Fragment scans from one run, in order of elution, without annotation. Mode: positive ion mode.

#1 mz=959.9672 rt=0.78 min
253.9803 45
475.9030 45
481.9241 42
539.7191 43
543.4666 43
612.6411 53
632.0219 52
734.2820 50
777.6724 45
959.9528 100

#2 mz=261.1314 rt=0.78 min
166.9868 6
173.0471 12
182.0583 6
186.9975 6
195.0809 7
215.0806 6
219.0199 6
237.0272 9
255.0341 8
261.1323 100

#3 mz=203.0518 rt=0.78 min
98.9751 24
133.0058 24
148.0526 28
159.0669 26
166.0723 26
167.0613 24
169.0793 26
179.0451 26
189.0665 24
203.0535 100

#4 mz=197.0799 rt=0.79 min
82.0658 24
122.0393 24
134.0717 24
157.0583 27
160.0410 24
161.0497 49
164.0315 38
175.0456 43
189.0665 28
197.0790 100

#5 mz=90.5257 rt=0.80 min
79.0178 41
79.5177 17
81.0120 18
88.0227 100
88.5219 28
90.5244 30

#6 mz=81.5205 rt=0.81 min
79.0187 100

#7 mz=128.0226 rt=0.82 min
84.9597 30
88.0195 58
97.9874 28
101.0674 34
110.9742 48
118.0469 36
125.0355 30
125.0533 27
126.0445 28
128.0190 100

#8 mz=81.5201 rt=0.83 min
79.0184 100

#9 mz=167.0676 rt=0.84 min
84.9569 43
105.0164 40
120.0819 100
124.0155 42
125.9869 91
134.0239 59
139.0524 39
143.9945 60
146.0406 72
158.0463 42

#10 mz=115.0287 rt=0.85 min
84.9615 87
96.9568 48
97.9895 69
98.0286 68
110.9767 73
113.0255 100

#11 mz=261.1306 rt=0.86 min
97.1018 10
160.9915 12
165.0169 10
173.0155 10
202.1061 11
217.0753 16
228.0549 10
237.0800 11
242.0493 11
261.1318 100

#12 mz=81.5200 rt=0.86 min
78.9972 25
79.0162 100
79.0821 6

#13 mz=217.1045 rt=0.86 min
101.0153 15
155.0713 16
172.0383 17
173.0139 19
173.0364 18
173.0704 15
174.9891 28
176.0885 16
193.0005 24
217.1049 100

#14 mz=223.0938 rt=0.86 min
95.0828 97
141.9578 62
153.0454 62
165.0910 60
175.2032 66
187.0217 66
187.0799 68
204.0985 69
208.9926 58
223.0918 100

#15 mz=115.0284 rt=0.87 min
87.0206 62
95.0481 73
96.0760 35
97.0666 72
97.9960 100
105.0204 93
106.0190 61
110.9719 48
112.9683 55
115.0246 57

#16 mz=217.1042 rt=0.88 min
123.0801 13
128.9838 23
133.0698 13
134.0554 13
145.0513 14
146.9939 21
155.0749 14
193.0008 26
199.0820 13
217.1049 100

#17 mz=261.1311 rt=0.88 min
143.1124 10
172.0388 10
175.0769 9
193.0027 15
201.0415 9
208.0653 9
216.1077 11
238.0298 9
240.9864 9
261.1294 100

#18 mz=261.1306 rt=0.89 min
160.1224 6
161.0999 6
175.0007 6
192.9982 7
196.0844 6
217.0773 9
225.1564 7
230.1492 6
259.1129 6
261.1310 100

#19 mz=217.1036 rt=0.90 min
120.0140 15
146.9972 18
165.0068 11
167.0395 11
182.0765 11
184.0592 12
193.0018 21
205.0886 11
208.0984 17
217.1051 100

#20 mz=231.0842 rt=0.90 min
140.0316 24
140.9883 24
154.0446 25
155.0341 24
175.0612 25
185.0856 24
187.1495 22
195.0835 23
213.0820 41
231.0853 100

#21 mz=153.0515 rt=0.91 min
97.0254 55
101.0113 55
107.0183 57
114.0273 60
118.0467 61
123.0383 57
136.0757 54
139.0335 57
142.0621 74
153.0548 100

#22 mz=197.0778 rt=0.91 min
81.0710 31
155.0286 30
157.0630 24
160.0545 24
163.0657 27
167.0817 25
169.0610 36
170.9740 30
172.9903 26
197.0781 100

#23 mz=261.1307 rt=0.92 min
133.0172 11
169.0663 10
173.1176 8
174.9912 13
193.0028 8
201.0372 10
207.1346 15
216.1109 8
242.0759 11
261.1311 100

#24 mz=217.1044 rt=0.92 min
84.9582 23
128.0208 24
146.9948 16
172.0729 33
174.9915 23
183.0151 16
189.0446 16
193.0007 42
199.0552 20
217.1044 100

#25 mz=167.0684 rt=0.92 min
84.9615 44
97.9922 30
103.0537 24
109.0434 25
120.0814 36
125.9876 42
132.0445 22
143.9986 46
156.0359 22
167.0675 100

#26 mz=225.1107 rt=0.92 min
92.0142 34
113.9708 34
131.9714 34
139.0759 52
166.0786 37
167.0856 44
180.1000 40
213.0590 35
222.0014 37
225.1100 100

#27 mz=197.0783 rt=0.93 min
98.9758 53
110.0325 61
139.0454 71
142.9997 57
153.0677 55
161.0476 55
162.0739 55
164.0302 59
179.0710 92
197.0809 100

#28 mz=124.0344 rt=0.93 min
79.0185 56
83.0882 47
85.0037 44
88.0195 100
91.0233 50
95.0228 55
100.0297 65
105.0572 54
107.0842 64
124.0372 54

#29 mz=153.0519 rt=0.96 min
96.0332 28
109.0655 39
111.0098 32
125.0377 42
131.0526 28
132.0559 58
133.0362 29
140.0411 29
151.0403 32
153.0507 100

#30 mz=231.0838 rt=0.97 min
164.0785 39
187.1164 37
195.1002 31
195.1307 33
196.0900 32
207.0172 36
210.1294 42
218.1115 35
221.0780 33
231.0844 100

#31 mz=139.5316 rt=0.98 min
85.0275 33
98.9547 47
101.0073 35
110.0118 33
112.0910 37
118.0446 76
119.0165 34
127.0342 38
128.0234 100
137.0243 63

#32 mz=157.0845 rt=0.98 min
93.0675 32
97.0273 43
106.9907 32
111.0794 33
129.0868 40
132.9827 34
143.9950 34
146.0611 47
154.0597 39
157.0853 100

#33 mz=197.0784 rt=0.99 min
99.0476 29
107.0430 33
139.0734 36
158.0363 28
161.0445 36
169.0770 30
172.0937 29
184.1186 30
195.0585 30
197.0762 100

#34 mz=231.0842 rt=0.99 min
127.0396 39
127.0788 29
131.0526 30
152.0584 27
172.0947 55
215.0920 53
219.0130 32
221.1105 34
229.0678 29
231.0839 100

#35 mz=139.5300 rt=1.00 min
95.0092 52
112.0490 50
121.0288 70
121.9711 78
123.0780 70
126.0421 95
127.0306 62
128.0209 100
129.0507 54
137.0156 53

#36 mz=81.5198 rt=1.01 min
75.0096 51
79.0177 100

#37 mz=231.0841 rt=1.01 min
87.0439 31
173.0182 26
173.0496 37
174.0762 27
187.1251 26
191.0434 26
191.0644 31
196.1308 26
208.9727 28
231.0833 100

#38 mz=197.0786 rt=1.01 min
119.0208 37
126.0403 36
153.0515 37
155.0045 42
166.0836 36
167.0389 45
169.0576 42
181.0820 60
187.0320 36
197.0760 100

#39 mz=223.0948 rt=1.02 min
97.9893 42
157.0656 29
166.0247 26
177.0290 24
178.1151 27
196.0510 26
201.0515 24
202.0701 24
211.0569 24
223.0937 100

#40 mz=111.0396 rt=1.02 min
83.0520 99
88.0250 89
96.0059 74
97.0274 68
97.0489 64
99.0112 81
100.0307 59
109.0371 100
111.0391 93

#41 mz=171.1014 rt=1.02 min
98.9737 43
110.9751 42
151.9996 38
152.9700 38
153.0896 100
154.0925 38
155.1085 66
159.0300 60
159.0501 45
171.0989 55

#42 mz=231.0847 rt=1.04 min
96.0527 14
144.9628 14
150.0427 14
151.0672 14
153.0676 18
174.0553 15
193.1226 15
195.0891 14
217.0735 16
231.0842 100

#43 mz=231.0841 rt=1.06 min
108.0511 13
172.0966 23
193.1281 13
195.1362 15
197.0795 14
205.1308 13
209.0485 16
210.0631 19
212.0907 15
231.0833 100

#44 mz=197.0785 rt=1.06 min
110.1067 71
127.0413 84
145.0442 72
150.9914 81
164.0322 74
165.0527 72
166.0349 92
168.0184 87
175.0322 100
197.0784 94

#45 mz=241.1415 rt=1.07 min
161.0999 58
181.0598 63
186.0849 57
204.1127 64
207.0257 62
207.1859 67
211.0583 64
218.0468 85
224.1414 100
241.1432 79

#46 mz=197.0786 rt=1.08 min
158.0488 30
161.0117 33
162.0147 32
164.0274 29
169.0741 30
171.0521 35
173.0391 33
181.0873 39
181.1232 54
197.0782 100

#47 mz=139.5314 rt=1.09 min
97.0654 94
100.0327 53
112.0237 52
113.0339 60
118.0506 59
123.0815 52
127.0553 65
128.0231 100
132.0970 60
136.9784 55

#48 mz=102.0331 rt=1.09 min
79.0185 54
79.0450 6
80.9565 7
81.0155 9
84.9579 7
88.0231 100
91.0224 14
97.0278 55
100.0148 11
100.0363 14

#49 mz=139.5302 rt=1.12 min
97.0646 79
100.0356 82
100.9874 91
105.0185 67
122.0700 67
123.0450 69
126.0445 100
127.0511 72
128.0213 69
131.9760 75

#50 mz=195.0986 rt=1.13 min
118.0316 50
154.0949 40
160.0586 59
162.0613 43
165.0629 67
172.9893 46
174.0867 45
186.0849 40
193.0562 52
195.1025 100

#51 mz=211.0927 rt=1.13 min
125.9867 39
130.0894 29
141.9839 30
148.0548 30
153.0897 54
155.0465 30
180.0545 33
190.0736 32
191.0725 30
211.0935 100

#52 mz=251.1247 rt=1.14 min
83.0574 27
103.0435 21
159.0726 23
161.0066 21
164.0912 23
172.0780 24
192.0328 23
216.0581 21
230.2789 24
251.1234 100

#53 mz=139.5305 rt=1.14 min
91.0298 44
95.0848 70
97.0645 75
98.9550 46
113.0994 43
118.0432 100
120.9851 44
126.0422 54
128.0206 46
135.0517 43

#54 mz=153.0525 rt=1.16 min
106.9936 35
120.0205 36
121.0419 34
123.0294 36
131.0412 42
135.0877 37
135.1164 43
141.0473 35
142.0550 35
153.0531 100

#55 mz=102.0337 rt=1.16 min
79.0171 74
82.0176 11
84.9615 11
88.0219 100
88.0959 13
89.0257 13
91.0227 14
97.0296 28
100.0292 23
102.0369 14

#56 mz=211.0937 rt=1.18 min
85.1063 31
95.0828 42
109.1035 30
125.9886 29
148.0790 28
154.0604 33
167.0750 30
175.0811 32
177.0871 30
211.0945 100

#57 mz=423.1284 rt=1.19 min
139.0367 50
140.0387 31
191.1083 31
194.0159 38
230.0648 32
261.0584 32
287.0967 34
291.0837 100
318.0624 31
421.2286 54

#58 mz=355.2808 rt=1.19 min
141.1087 26
157.0805 36
183.0975 48
199.0921 27
205.0283 25
232.1198 27
239.0739 25
267.0676 32
288.0523 24
355.2843 100

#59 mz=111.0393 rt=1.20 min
79.0232 76
87.9709 49
88.0273 100
97.0253 54
98.9776 23
99.0144 83
100.0326 65

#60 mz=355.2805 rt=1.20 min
164.9887 21
177.0923 21
183.0981 41
204.0813 21
207.0628 21
244.0824 20
259.0789 23
265.0505 21
311.1160 27
355.2800 100

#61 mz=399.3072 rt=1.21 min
157.0879 22
183.0572 35
183.0985 54
199.0725 34
220.0681 22
243.0709 21
253.1030 32
262.1006 23
304.9785 22
399.3102 100

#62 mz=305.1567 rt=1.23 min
81.0709 33
169.0462 51
187.1004 33
245.0687 50
246.0742 41
247.1482 33
259.0602 33
265.0732 42
269.1425 38
305.1573 100

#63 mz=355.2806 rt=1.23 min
155.0019 12
165.0092 11
183.1028 17
195.0600 11
196.1065 11
197.0482 12
200.0410 10
229.1098 11
233.0789 13
355.2816 100

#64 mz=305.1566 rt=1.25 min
81.0692 24
102.0570 20
196.9985 21
203.0617 19
215.1094 21
220.0767 20
240.0461 19
246.0743 25
279.0575 22
305.1564 100

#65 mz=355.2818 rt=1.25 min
103.0616 27
183.0979 46
193.0783 23
199.0941 22
209.0845 23
273.0690 22
283.1538 26
295.1028 38
326.7217 23
355.2826 100

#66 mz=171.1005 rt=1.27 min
95.0479 47
107.0841 44
131.9508 29
140.0426 45
147.0492 34
153.0932 56
159.0776 30
163.0969 29
169.0741 32
171.0997 100

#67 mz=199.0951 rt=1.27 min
115.0102 23
141.0922 38
149.0531 23
150.0596 23
155.0672 34
163.0752 31
165.0220 22
173.0442 27
180.0880 27
199.0924 100

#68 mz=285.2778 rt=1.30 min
125.1198 59
155.0723 100
168.0879 58
170.0965 53
206.0629 52
220.0947 60
244.2409 57
256.1803 54
267.1595 78
285.2751 79

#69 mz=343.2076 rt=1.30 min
125.0954 11
135.1210 11
162.0841 12
164.0428 12
180.0705 13
181.0815 14
183.0994 100
192.9816 12
221.0455 11
288.0287 11

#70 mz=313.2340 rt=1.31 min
98.9598 27
101.0273 27
149.0992 27
183.1006 46
219.0313 25
230.1311 29
233.0684 30
251.0759 23
304.1217 23
313.2320 100

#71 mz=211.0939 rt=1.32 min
81.0737 35
109.1013 48
129.9828 43
133.0960 52
139.0593 33
171.0541 39
175.1464 35
195.1195 41
209.0759 34
211.0952 100

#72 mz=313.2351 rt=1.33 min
107.0522 44
147.0661 40
171.0494 40
218.0878 39
226.0896 40
247.0482 39
252.1159 45
257.0241 40
286.1557 42
313.2324 100

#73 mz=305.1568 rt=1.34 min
123.0802 37
137.0691 31
150.0304 28
169.0518 35
203.0943 28
217.0809 29
231.0882 31
245.0663 52
251.9911 28
305.1555 100

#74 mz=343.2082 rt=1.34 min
163.0741 34
183.0995 100
189.0936 20
215.0984 21
245.0307 31
261.1313 21
270.1172 21
327.1939 20
341.2598 42
341.2903 25

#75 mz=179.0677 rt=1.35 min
117.0961 51
131.9805 49
137.0179 49
143.1089 74
145.0370 57
159.0726 51
160.0771 50
168.0338 51
171.0817 100
179.0696 70

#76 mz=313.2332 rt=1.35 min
91.0543 33
99.0805 29
171.0546 28
174.0604 21
183.0990 23
192.1485 20
255.0488 26
311.1746 21
311.2553 28
313.2325 100

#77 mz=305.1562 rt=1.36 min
175.1507 20
191.0699 19
199.0587 19
215.0600 29
217.0266 20
232.0594 19
254.0625 20
261.0652 31
277.0587 20
305.1561 100

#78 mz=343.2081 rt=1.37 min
177.0316 11
182.1145 11
183.0984 100
184.1032 29
188.0672 10
211.1336 10
237.0312 11
261.1328 15
315.0525 10
332.1815 11

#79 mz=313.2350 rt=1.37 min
85.1017 31
126.0467 27
149.0726 30
183.0973 37
201.0842 34
207.0974 26
211.1711 41
249.1088 29
285.0641 34
313.2359 100

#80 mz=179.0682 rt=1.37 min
106.9957 39
121.0311 40
142.0929 40
158.0888 52
159.0677 50
160.9815 49
163.0668 40
170.0137 49
176.0689 46
179.0699 100

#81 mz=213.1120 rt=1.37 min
140.0293 54
143.9943 62
151.0745 50
162.0079 50
166.0734 57
170.0318 60
178.0541 62
185.0938 60
195.0578 52
213.1096 100

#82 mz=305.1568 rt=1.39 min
169.0429 47
191.0725 32
220.0702 51
223.1549 30
233.0719 34
238.0762 35
240.1047 32
245.0672 46
263.0768 31
305.1591 100

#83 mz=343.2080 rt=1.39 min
84.9578 11
171.0286 22
183.0986 100
184.1021 30
197.1213 12
259.0840 12
261.1318 11
281.0770 11
286.0818 13
339.2587 11

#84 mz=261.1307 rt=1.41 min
90.9474 9
101.0592 9
157.0505 9
174.9874 13
185.0801 12
200.0769 10
222.0633 9
225.0834 10
245.0685 10
261.1293 100

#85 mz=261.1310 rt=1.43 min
103.0397 9
114.0867 11
120.0575 11
141.0521 10
143.1057 14
145.1016 11
151.1086 12
179.8385 11
215.0657 10
261.1316 100

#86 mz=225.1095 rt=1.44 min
123.0780 26
162.1336 23
163.0056 26
165.0884 23
170.0784 27
180.1051 23
181.0499 29
191.0505 23
196.0899 25
225.1115 100

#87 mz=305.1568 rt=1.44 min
125.0976 16
141.0544 16
168.1137 16
169.0429 27
211.0901 21
220.0661 19
235.0793 22
238.0820 27
251.0483 17
305.1561 100

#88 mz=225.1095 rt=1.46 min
95.0499 26
95.0887 25
127.0127 25
147.0937 25
148.0621 26
173.0861 24
181.0696 25
203.0575 36
208.0912 23
225.1110 100

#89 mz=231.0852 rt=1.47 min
113.0592 54
115.0422 33
118.0489 31
139.0734 33
155.0688 33
172.0950 38
198.1358 34
205.0454 34
210.0995 31
231.0829 100

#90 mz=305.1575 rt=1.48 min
111.0809 23
114.0995 29
161.0647 25
171.0807 24
216.9884 23
220.0675 38
259.0554 27
278.7489 26
285.1916 23
305.1560 100

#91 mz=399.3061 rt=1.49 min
136.0493 21
183.0946 26
190.1038 20
223.0946 26
239.0916 22
277.0994 21
284.1116 23
299.1618 36
321.0868 23
399.3063 100

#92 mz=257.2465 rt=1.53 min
103.0751 100
141.0966 77
154.1246 68
170.0396 76
204.0787 80
205.0483 70
208.0999 72
221.1402 85
229.0950 69
237.0770 72

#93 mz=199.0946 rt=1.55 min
113.0085 31
144.0523 26
155.0699 38
158.0047 34
176.9734 26
181.0857 52
181.1249 34
183.1019 38
186.0541 26
199.0916 100

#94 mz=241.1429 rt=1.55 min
110.1011 62
126.9657 79
155.0688 57
161.0723 80
162.0805 60
166.0811 72
167.1100 67
181.0836 62
183.0985 100
207.1391 74

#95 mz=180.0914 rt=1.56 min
99.0450 72
135.0818 81
143.1042 100
144.1072 60
156.0582 66
165.0451 79
168.0546 66
172.0729 68
176.0701 72
180.0876 100

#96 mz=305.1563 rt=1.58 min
115.0337 11
159.1028 11
167.0741 13
169.0465 17
190.1532 13
193.0761 18
220.0640 23
234.1172 13
249.1025 11
305.1552 100

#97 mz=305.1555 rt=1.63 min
119.0490 19
155.1060 17
169.0470 23
217.0763 20
220.0690 25
221.0929 17
238.0800 33
255.1124 17
268.2354 16
305.1556 100

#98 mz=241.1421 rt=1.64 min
125.0999 34
161.0647 43
183.1012 35
195.0948 37
215.0571 36
219.0727 35
223.0915 67
225.1477 34
233.0902 34
241.1412 100

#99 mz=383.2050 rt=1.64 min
154.0654 30
167.1049 27
183.0973 100
223.0905 96
225.1067 74
226.1048 29
239.0893 32
243.0991 29
306.1604 39
338.6842 36

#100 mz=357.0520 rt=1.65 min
172.0625 11
183.1005 29
184.1009 13
189.0411 14
195.0630 13
197.0762 12
233.0717 14
277.0980 25
355.2807 50
357.0535 100

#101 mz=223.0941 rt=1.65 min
105.0247 90
121.1033 40
126.0959 42
182.0690 40
186.1166 42
187.0763 78
192.1156 49
201.1416 44
205.0854 47
223.0972 100

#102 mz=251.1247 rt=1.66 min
107.0889 31
109.1036 31
131.0277 26
131.0436 29
149.0145 27
189.0446 29
194.0909 29
227.0056 28
241.1010 28
251.1281 100

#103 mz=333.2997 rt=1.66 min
107.0698 82
131.0823 79
151.0952 79
158.0814 100
177.1190 85
200.0463 80
223.0869 85
246.1089 83
276.0968 79
281.0906 86

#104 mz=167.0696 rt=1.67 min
78.9496 31
84.9570 48
95.0500 33
107.0904 34
109.0496 34
113.9892 35
123.0781 34
143.9975 63
165.0426 41
167.0684 100

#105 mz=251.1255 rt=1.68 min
91.0556 26
189.0172 20
193.1061 22
194.0991 23
209.0963 19
212.1806 22
213.0532 19
220.1480 19
234.1142 22
251.1283 100

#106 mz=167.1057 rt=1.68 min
80.9458 52
102.0189 48
119.0859 48
125.0393 49
144.9611 100
145.0467 81
149.0217 98
149.0630 48
149.9606 48
151.0784 55

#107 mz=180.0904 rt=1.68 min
109.0407 66
111.0433 73
127.0486 85
130.9798 73
137.0646 100
138.0527 71
143.1051 69
163.0311 65
167.0433 70
168.0674 77

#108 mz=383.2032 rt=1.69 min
181.0804 23
183.0973 100
191.0480 19
212.0937 29
223.0958 88
225.1102 54
251.0769 17
263.0867 18
302.0869 18
305.1543 36

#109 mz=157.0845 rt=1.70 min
98.0700 38
99.0786 37
100.9914 31
111.0809 31
121.0595 34
137.0575 30
139.0734 63
141.0927 62
146.0563 36
157.0864 100

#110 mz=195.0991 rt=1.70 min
97.9932 30
113.0592 36
134.0233 38
153.0946 33
155.1059 31
159.0526 30
176.0669 31
182.0930 33
183.0519 33
195.0965 100

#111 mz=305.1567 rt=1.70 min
155.0341 27
219.0755 26
220.0685 34
226.1137 27
232.1320 26
238.0844 39
250.1452 27
254.1226 27
263.0837 33
305.1581 100

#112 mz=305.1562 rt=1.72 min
167.0758 21
169.0430 32
193.0480 21
195.0797 21
217.0727 21
220.0666 31
221.1077 19
226.0660 21
238.0810 33
305.1590 100

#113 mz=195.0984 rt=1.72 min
109.0641 58
153.0504 56
155.0268 60
163.0387 55
165.0196 52
165.0488 50
179.0992 57
183.0305 49
193.0674 61
195.1012 100

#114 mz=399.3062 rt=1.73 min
143.1104 22
181.0028 16
184.0988 16
225.0747 19
225.1071 15
239.0876 18
280.7040 17
299.1616 26
300.1687 20
399.3069 100

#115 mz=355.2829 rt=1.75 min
89.0633 15
180.0946 15
183.0988 71
195.0982 34
197.1122 23
197.1224 15
211.1307 16
272.0256 15
285.1279 17
355.2800 100

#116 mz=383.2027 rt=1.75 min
178.0940 35
180.0893 30
183.0982 100
207.1060 37
209.0704 47
223.0934 76
225.1085 77
225.1459 34
295.1930 28
301.1547 29

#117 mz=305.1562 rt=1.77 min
121.0814 15
185.0830 14
199.0624 22
220.0690 22
224.9256 14
238.0785 31
245.0735 17
268.1996 15
287.1551 15
305.1578 100

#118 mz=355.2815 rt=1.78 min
125.0999 21
143.1090 23
180.0860 18
183.0982 42
223.1283 19
241.1472 17
253.0464 19
309.1208 17
338.1101 17
355.2799 100

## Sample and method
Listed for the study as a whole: Homo sapiens, environmental samples
MS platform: maXis
Preparation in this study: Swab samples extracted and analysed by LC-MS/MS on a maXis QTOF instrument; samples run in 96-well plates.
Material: house wall surface
Dataset: Amazon skin and environmental samples
